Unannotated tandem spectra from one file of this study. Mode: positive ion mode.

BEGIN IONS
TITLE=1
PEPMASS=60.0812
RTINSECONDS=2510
43.0195 3
44.0503 100
45.0223 3
45.0578 17
60.0807 9
END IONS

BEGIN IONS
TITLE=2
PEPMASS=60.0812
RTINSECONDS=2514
43.0178 6
44.0504 100
45.0582 21
60.0820 11
END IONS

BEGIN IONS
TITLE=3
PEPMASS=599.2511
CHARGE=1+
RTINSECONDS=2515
70.0629 5
100.1107 5
102.0544 5
116.0804 5
171.1499 6
220.0212 5
255.1101 26
264.1367 3
271.2050 8
284.1098 7
299.1376 100
300.1386 16
301.1168 89
302.1218 5
310.0820 4
398.6807 4
406.2025 5
475.1640 4
489.1771 9
490.1752 4
553.1891 4
599.2451 24
END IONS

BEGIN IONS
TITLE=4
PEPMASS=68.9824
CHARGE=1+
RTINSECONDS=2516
41.0389 100
68.9842 2
END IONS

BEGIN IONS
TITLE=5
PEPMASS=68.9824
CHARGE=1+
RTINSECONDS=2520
41.0131 11
41.0392 28
42.0347 100
42.1669 6
END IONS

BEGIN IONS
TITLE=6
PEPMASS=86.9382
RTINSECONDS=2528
40.9702 10
42.0431 12
42.9660 10
44.0133 20
44.0498 43
56.0488 10
57.9883 27
58.0656 2
59.0508 23
69.9348 50
70.9423 100
END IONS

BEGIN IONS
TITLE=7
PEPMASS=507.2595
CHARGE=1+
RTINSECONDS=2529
70.0643 53
100.1124 46
109.0661 26
110.0698 57
120.0787 25
141.0194 26
159.0888 26
161.9681 27
187.2198 28
195.9176 30
265.1877 31
272.0492 49
281.8693 31
295.1543 34
313.2119 81
324.8290 52
331.2257 100
332.2332 26
425.2302 30
439.0288 23
474.9456 34
489.2523 24
END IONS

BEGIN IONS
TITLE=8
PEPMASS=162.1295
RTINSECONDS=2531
44.0505 100
45.0346 32
57.0351 14
59.9303 5
70.0639 14
71.9505 10
72.0810 57
74.0954 3
77.0372 7
90.0905 11
92.0266 3
99.9650 4
100.1130 41
101.9590 2
105.0691 12
106.0732 9
115.9582 5
118.1245 13
119.0844 5
134.0767 4
162.1288 7
END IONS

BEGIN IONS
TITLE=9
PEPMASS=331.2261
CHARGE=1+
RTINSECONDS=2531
95.0866 39
97.0077 26
109.0626 22
125.0950 23
149.1323 32
158.9781 37
173.0928 24
185.0985 23
187.1125 31
189.1253 25
201.1627 35
208.8496 23
213.1237 28
214.0708 26
222.8916 23
237.0741 23
242.0776 39
253.1943 60
269.1873 23
271.2027 76
313.2122 25
331.2241 100
END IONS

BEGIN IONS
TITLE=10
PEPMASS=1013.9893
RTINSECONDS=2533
110.0697 5
131.0794 4
248.0654 3
254.1478 4
305.0925 5
600.7645 3
661.6799 2
671.8008 3
731.8433 3
817.3745 3
878.4148 4
909.4784 3
950.7905 5
957.9734 3
963.3710 5
989.7582 3
990.9464 2
996.2172 4
1001.9736 7
1002.2356 3
1003.8406 2
1013.9863 100
END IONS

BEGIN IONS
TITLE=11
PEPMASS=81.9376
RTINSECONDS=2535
41.0395 81
51.0239 23
54.0420 62
54.9489 23
55.0404 62
67.0433 9
79.0539 100
79.0869 4
END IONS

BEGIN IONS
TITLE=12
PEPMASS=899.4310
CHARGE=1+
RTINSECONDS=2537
335.1643 6
477.1974 6
490.2357 8
518.2311 8
536.2452 6
550.2622 6
628.6393 9
651.3080 45
679.3204 6
688.7935 5
697.3291 14
768.0444 4
770.2780 7
784.3639 26
814.5626 7
825.8911 8
842.1433 5
868.3311 7
874.5686 11
888.3331 6
893.0338 7
899.4291 100
END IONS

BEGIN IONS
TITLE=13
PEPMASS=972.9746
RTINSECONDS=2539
143.1142 1
419.1471 1
473.2924 2
525.3266 1
664.7978 2
732.8502 2
755.8712 1
758.8733 2
762.8157 3
823.0157 2
845.1797 2
899.9105 2
916.7733 1
946.0168 3
947.0004 2
962.3616 2
963.4792 4
963.9724 5
964.4695 5
964.9650 2
965.4453 2
972.9717 100
END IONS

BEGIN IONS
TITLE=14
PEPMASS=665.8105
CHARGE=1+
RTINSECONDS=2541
86.0972 57
106.0486 61
143.1139 100
155.0807 73
163.0673 59
197.1212 61
301.1556 58
341.1111 90
377.2271 65
385.1719 99
401.1507 52
440.1100 51
469.7459 72
469.8157 87
483.6735 66
532.2318 78
538.2893 75
556.5545 54
604.2291 59
628.1131 81
631.3172 62
663.1179 54
END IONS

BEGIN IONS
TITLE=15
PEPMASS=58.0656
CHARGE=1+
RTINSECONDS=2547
42.0345 100
43.0427 32
43.0562 4
58.0654 34
END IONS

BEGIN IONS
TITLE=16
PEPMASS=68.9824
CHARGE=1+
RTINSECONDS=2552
41.0387 100
41.0609 3
54.0332 9
END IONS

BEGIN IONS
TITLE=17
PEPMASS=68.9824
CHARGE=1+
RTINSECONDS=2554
41.0396 100
42.0336 53
END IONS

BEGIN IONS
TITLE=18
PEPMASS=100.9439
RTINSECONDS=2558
44.0502 13
45.0551 2
55.0548 15
55.9347 27
56.9421 3
72.0810 4
72.9372 100
83.0857 3
END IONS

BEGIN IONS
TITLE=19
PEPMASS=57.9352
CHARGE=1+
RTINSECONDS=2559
42.0344 25
42.0580 1
43.0421 4
56.0495 5
57.9349 100
END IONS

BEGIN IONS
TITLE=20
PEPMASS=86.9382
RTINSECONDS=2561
41.0394 36
42.9671 30
43.0187 23
43.0552 60
44.0505 27
55.9347 19
56.0472 5
56.9426 9
57.0560 22
58.9403 17
69.0335 13
69.9344 100
70.9413 26
72.0758 7
86.9371 14
END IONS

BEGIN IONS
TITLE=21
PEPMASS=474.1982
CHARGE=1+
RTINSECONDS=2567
55.0540 10
83.0151 11
83.0860 91
87.0453 7
161.9703 16
162.9721 8
175.1090 16
204.9068 8
217.1235 10
249.1008 8
263.1266 100
264.1248 9
276.0559 7
301.1494 7
329.1237 11
346.1449 8
375.1443 13
391.1422 9
392.1424 13
393.1474 17
439.1546 9
441.8053 12
END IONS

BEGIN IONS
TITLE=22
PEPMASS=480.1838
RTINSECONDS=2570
46.0659 12
86.0957 10
112.0735 5
112.1131 5
130.9734 6
136.9204 22
164.0692 7
177.9456 11
210.9103 4
302.0314 5
302.1697 8
303.1215 6
303.1772 26
304.1884 77
305.1850 5
336.1581 7
344.1627 8
387.6892 5
407.1183 100
408.1216 12
434.2589 4
452.2119 13
END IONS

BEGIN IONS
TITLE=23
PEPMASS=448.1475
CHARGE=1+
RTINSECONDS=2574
60.0810 7
123.0775 5
136.9218 34
137.0938 3
147.1135 3
177.9470 19
197.1320 4
245.1876 3
261.1828 3
271.1294 6
272.1304 9
281.1359 3
309.1511 5
312.1907 3
327.1580 7
352.1216 5
402.1326 4
402.8859 3
403.2347 4
407.1182 100
408.1202 8
413.2111 9
END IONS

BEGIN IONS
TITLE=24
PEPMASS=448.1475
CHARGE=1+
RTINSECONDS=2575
43.0170 3
58.0654 3
136.9205 21
141.0172 7
177.9479 18
181.1258 5
186.0930 4
189.1250 4
199.1089 6
227.1230 6
238.1653 3
251.1616 3
253.1214 5
271.1272 7
272.1308 13
309.1509 5
310.7896 5
326.1143 3
327.1267 7
407.1178 100
408.1234 10
431.1618 6
END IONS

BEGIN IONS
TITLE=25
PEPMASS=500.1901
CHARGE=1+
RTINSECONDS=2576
55.0533 5
60.0450 3
103.0550 2
115.9563 4
123.1175 3
132.0788 5
135.1158 3
192.1197 5
221.0199 2
292.0538 2
292.0955 4
324.1200 43
324.1538 100
325.0953 4
325.1172 4
325.1609 5
382.1302 2
404.9426 3
418.0801 4
427.1398 2
439.2456 3
468.1255 5
END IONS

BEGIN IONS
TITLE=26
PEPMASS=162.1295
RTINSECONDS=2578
40.9878 14
44.0500 100
60.0790 16
61.9274 8
68.0606 9
72.0800 62
72.9344 7
74.0954 13
82.0100 5
85.0880 6
90.9913 5
92.0545 10
97.9359 10
100.1114 38
104.9991 15
117.0338 6
117.0686 8
118.1242 39
119.1164 8
134.8901 10
160.1136 7
162.1280 29
END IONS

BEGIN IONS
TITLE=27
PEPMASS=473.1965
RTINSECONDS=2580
46.0645 16
83.0847 18
109.0995 14
111.0765 15
113.0578 16
123.0763 23
161.9691 68
164.9206 17
169.0961 25
185.0924 21
202.9943 49
203.9912 15
214.1147 16
235.1275 16
253.1943 28
263.1243 21
315.2336 20
367.7902 15
378.4535 22
391.1400 100
392.1435 22
409.0133 18
END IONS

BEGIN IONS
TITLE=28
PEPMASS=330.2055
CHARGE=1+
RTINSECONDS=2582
95.0484 7
96.0448 11
98.9836 5
110.0576 4
122.0647 3
129.0667 4
138.0951 3
150.0879 3
165.0636 7
183.0961 3
187.1422 3
193.0805 4
219.1690 3
234.9601 3
242.0812 4
261.1114 4
271.1069 9
284.0996 3
284.1387 10
284.2008 5
302.1108 3
330.2048 100
END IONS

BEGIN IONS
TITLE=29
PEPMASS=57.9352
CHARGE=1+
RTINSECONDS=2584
41.0377 5
42.0349 36
56.0487 7
57.9349 100
END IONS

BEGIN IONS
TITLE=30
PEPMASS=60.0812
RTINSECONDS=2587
43.0177 23
44.0501 100
44.0730 2
45.0577 25
60.0814 32
END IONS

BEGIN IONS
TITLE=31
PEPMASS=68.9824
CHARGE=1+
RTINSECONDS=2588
41.0383 13
41.1983 25
42.0341 100
68.9833 5
END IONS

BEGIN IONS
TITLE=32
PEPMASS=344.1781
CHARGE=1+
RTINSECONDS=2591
74.0605 20
84.0450 6
86.0956 41
102.0541 7
143.1149 7
167.1427 5
169.1307 8
187.1424 100
191.1464 5
197.0975 5
199.1458 6
213.0496 8
221.1552 11
225.0983 6
284.1365 15
284.9751 7
285.1185 11
298.1317 6
299.1343 7
300.1392 6
314.1581 5
326.1693 9
END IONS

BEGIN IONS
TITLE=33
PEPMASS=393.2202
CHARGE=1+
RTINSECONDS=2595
43.0548 33
61.0280 25
95.0880 14
97.0633 17
99.0445 13
113.0945 13
122.0291 14
130.1580 17
135.1177 19
136.9272 15
137.0558 15
166.0874 24
173.1339 13
189.1595 15
214.9585 17
279.1895 14
287.1985 18
290.0770 12
324.0508 16
353.0458 15
375.2129 62
393.2227 100
END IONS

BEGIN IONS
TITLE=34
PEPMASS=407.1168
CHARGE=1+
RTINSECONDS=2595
136.9201 33
163.1445 12
217.1555 42
233.0824 8
236.9841 19
254.9921 14
259.0348 11
291.0609 8
327.0688 11
327.1605 35
333.7272 9
339.7953 9
346.0918 9
348.1018 11
356.0682 15
359.0499 17
374.0773 93
375.0833 13
375.2121 10
389.1306 10
392.0909 44
407.1166 100
END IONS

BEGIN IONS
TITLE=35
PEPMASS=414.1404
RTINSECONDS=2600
46.0662 5
58.9618 8
100.1110 5
121.0629 7
142.9374 100
143.9394 7
144.9371 16
175.1091 8
184.0353 6
185.0934 6
216.0946 5
239.1577 12
249.1550 7
258.0911 6
295.1472 7
300.1420 7
313.1156 9
325.1202 6
327.0162 6
365.0983 8
367.8055 5
368.7943 8
END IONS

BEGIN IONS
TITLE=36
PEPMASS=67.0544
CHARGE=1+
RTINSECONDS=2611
40.0184 40
41.0395 100
65.3872 4
67.0535 46
END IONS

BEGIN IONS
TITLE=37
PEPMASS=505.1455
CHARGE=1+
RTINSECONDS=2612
86.0957 8
100.1090 5
113.9635 73
145.0985 7
154.9861 15
161.0952 6
161.9681 6
193.9189 87
199.0202 5
202.9981 6
234.9467 33
253.1977 8
271.2007 5
298.1813 7
325.1188 10
329.2178 6
343.1343 78
344.1392 15
391.1393 9
423.0919 100
424.0943 19
488.1991 5
END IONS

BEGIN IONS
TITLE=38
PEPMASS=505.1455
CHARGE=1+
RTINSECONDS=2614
113.9644 62
130.0607 5
154.9900 16
185.0599 4
193.9190 100
199.0210 9
234.9444 5
235.9470 5
253.1909 9
315.1340 4
325.1201 8
342.1352 4
343.1340 91
344.1333 9
349.1200 3
384.1082 4
423.0921 77
424.0939 16
464.1145 8
465.1140 7
487.1581 5
487.2903 3
END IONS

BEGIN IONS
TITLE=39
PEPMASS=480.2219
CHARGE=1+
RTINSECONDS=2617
86.0972 8
114.0990 4
164.9185 5
165.0947 4
194.1526 3
208.0597 8
216.0257 4
285.1219 7
287.1367 3
295.2401 5
303.1531 3
304.0851 4
304.1896 100
343.1292 3
386.1432 4
396.9968 4
407.1156 16
413.0868 5
426.2627 5
452.2153 14
462.1694 3
480.2158 16
END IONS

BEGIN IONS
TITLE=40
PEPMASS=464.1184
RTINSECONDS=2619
140.0820 9
157.0979 8
161.9698 6
184.0927 9
193.9896 7
199.1050 8
251.1757 6
253.1902 8
254.0273 9
259.1247 6
262.9366 8
288.1516 9
303.0743 7
325.1239 22
335.2333 12
343.1346 100
344.1325 8
368.7988 7
401.0544 7
409.7994 6
419.1704 6
423.0895 14
END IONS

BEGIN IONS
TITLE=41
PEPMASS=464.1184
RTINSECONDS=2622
76.0392 14
129.1011 13
142.0244 10
161.9710 23
173.9318 14
193.9169 11
225.1563 6
285.1193 6
289.1564 14
306.0922 10
306.2033 5
323.1564 7
325.1218 9
343.1335 100
344.1352 8
384.0600 9
391.1372 5
393.2684 8
402.1698 6
423.0869 24
424.0998 6
434.1649 6
END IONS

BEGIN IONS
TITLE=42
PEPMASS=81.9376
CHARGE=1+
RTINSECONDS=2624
40.0282 36
41.0386 85
53.0390 53
54.9452 57
66.0470 22
78.0350 18
79.0522 100
END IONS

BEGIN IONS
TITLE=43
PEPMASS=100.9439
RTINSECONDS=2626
44.0505 11
55.0549 6
55.9348 19
56.9428 4
58.0294 2
72.9372 100
END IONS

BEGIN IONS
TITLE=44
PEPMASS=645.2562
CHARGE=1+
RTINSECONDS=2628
70.0662 6
100.1115 4
110.0686 5
225.0418 4
249.1221 5
271.2005 7
273.1201 16
297.1144 2
305.1484 9
315.0888 3
341.1058 5
376.0165 5
457.2322 2
492.2620 2
548.2245 3
558.0490 5
597.2976 4
598.8828 3
613.2311 9
627.2341 3
628.1918 2
645.2523 100
END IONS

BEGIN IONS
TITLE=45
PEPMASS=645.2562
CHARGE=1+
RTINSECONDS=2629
71.0684 4
143.1145 7
183.1463 5
186.0750 3
241.1135 4
273.1193 34
274.1155 3
276.1384 5
301.0463 4
305.1473 16
315.1242 3
341.1052 6
373.1322 3
443.2216 5
460.1091 7
475.1953 3
514.2354 4
576.9968 4
613.2255 4
613.2753 3
636.5034 5
645.2546 100
END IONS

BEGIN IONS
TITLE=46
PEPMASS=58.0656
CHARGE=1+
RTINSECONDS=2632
42.0345 100
43.0428 51
58.0641 10
END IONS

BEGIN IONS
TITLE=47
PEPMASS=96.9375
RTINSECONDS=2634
41.0390 17
42.0327 2
43.0187 100
54.9849 9
55.0632 3
55.9451 38
57.0327 18
69.0342 17
79.0551 7
END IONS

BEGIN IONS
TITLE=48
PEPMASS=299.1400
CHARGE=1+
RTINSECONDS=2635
57.0689 15
61.0389 8
81.0706 17
110.0687 8
120.0793 11
123.0818 12
145.0993 11
163.0739 8
184.0770 16
205.1215 11
212.1070 6
225.1038 8
239.1146 13
253.1908 11
255.1438 11
257.1214 7
262.0381 7
263.0503 11
271.1429 34
281.2234 9
284.1131 10
299.1370 100
END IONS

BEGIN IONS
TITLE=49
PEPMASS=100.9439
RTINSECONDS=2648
44.0500 12
55.0547 18
55.9349 26
68.9425 4
72.0819 4
72.9375 100
END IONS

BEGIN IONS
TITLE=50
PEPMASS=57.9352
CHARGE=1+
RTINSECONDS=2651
42.0348 24
43.0421 7
55.9339 1
57.9350 100
END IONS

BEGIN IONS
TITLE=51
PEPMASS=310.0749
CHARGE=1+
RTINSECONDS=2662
69.0342 5
70.9803 58
71.0479 4
81.0687 5
83.0856 4
97.1016 5
109.0639 6
110.0673 8
120.0772 4
121.0256 3
175.0400 6
176.0957 6
193.1226 6
194.0340 6
195.0436 7
221.0238 9
223.0411 68
225.0583 100
247.0626 5
250.0595 7
269.0482 27
280.1040 5
END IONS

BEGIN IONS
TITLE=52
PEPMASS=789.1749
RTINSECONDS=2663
155.0939 2
259.0914 1
275.0650 28
276.0656 3
285.0706 1
307.0464 1
515.1036 1
538.0883 1
549.1342 1
549.1575 1
549.7595 1
559.1271 4
559.2002 1
577.2720 1
595.2151 2
627.1534 1
656.1158 1
672.0170 1
722.9095 1
739.3715 1
782.9937 1
789.1727 100
END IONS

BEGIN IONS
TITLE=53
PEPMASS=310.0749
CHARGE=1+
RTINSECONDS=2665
56.9647 5
70.9807 62
85.0272 5
126.0535 5
182.1169 5
185.0933 4
193.0289 4
195.0467 6
205.0722 5
206.0659 13
214.8276 4
220.8263 6
223.0413 55
225.0586 100
226.0578 6
243.0708 4
250.0644 16
265.1722 4
268.1738 3
269.0510 12
292.0895 5
295.0869 5
END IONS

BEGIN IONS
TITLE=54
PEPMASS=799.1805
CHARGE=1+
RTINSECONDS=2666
242.0829 2
525.0898 3
538.0881 3
557.1021 4
559.0990 3
569.0811 100
570.0851 18
767.1751 3
799.1724 11
END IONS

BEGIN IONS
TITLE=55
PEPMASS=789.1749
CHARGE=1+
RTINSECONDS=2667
86.0951 19
167.0833 13
253.0791 11
263.0825 11
275.0615 23
307.0508 42
308.0499 14
472.2413 11
505.1299 9
515.1257 11
537.0961 15
549.1330 49
550.1396 18
559.0998 41
698.5247 10
709.7001 15
733.3337 12
736.8882 10
737.6190 14
740.0195 19
783.3824 9
789.1729 100
END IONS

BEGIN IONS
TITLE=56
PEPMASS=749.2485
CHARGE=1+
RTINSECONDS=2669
235.0620 8
279.0500 6
431.1709 12
475.1621 18
519.1527 100
520.1556 8
END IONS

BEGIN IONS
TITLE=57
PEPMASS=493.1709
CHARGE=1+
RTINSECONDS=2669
97.0641 3
113.0607 2
124.0822 3
203.0900 4
207.9844 3
219.0864 3
263.0877 12
317.1770 2
317.2447 3
345.1632 3
353.0835 3
361.1611 3
387.1379 6
389.1613 17
390.1586 2
415.1355 4
431.1711 3
433.1478 100
434.1500 28
449.1772 9
475.1536 8
493.1704 4
END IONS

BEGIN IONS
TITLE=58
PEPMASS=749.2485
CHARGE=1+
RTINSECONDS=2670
235.0638 10
279.0523 11
431.1690 14
475.1624 30
519.1517 100
520.1549 12
END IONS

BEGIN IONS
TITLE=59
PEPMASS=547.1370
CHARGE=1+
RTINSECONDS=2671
70.0643 2
110.0711 4
245.0715 3
263.0594 3
273.0168 2
289.1036 3
307.0515 100
307.1108 6
308.0513 8
325.0129 6
371.1761 2
372.2123 24
503.1086 13
END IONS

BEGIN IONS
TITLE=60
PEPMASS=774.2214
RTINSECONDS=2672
250.0295 3
428.1256 4
429.1314 4
444.1185 3
454.1026 2
472.1175 4
473.1219 9
488.1114 14
491.1323 8
516.1068 89
517.1120 52
534.1213 31
535.1238 100
END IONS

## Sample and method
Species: Homo sapiens
MS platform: 6545 Q-TOF LC/MS
Study: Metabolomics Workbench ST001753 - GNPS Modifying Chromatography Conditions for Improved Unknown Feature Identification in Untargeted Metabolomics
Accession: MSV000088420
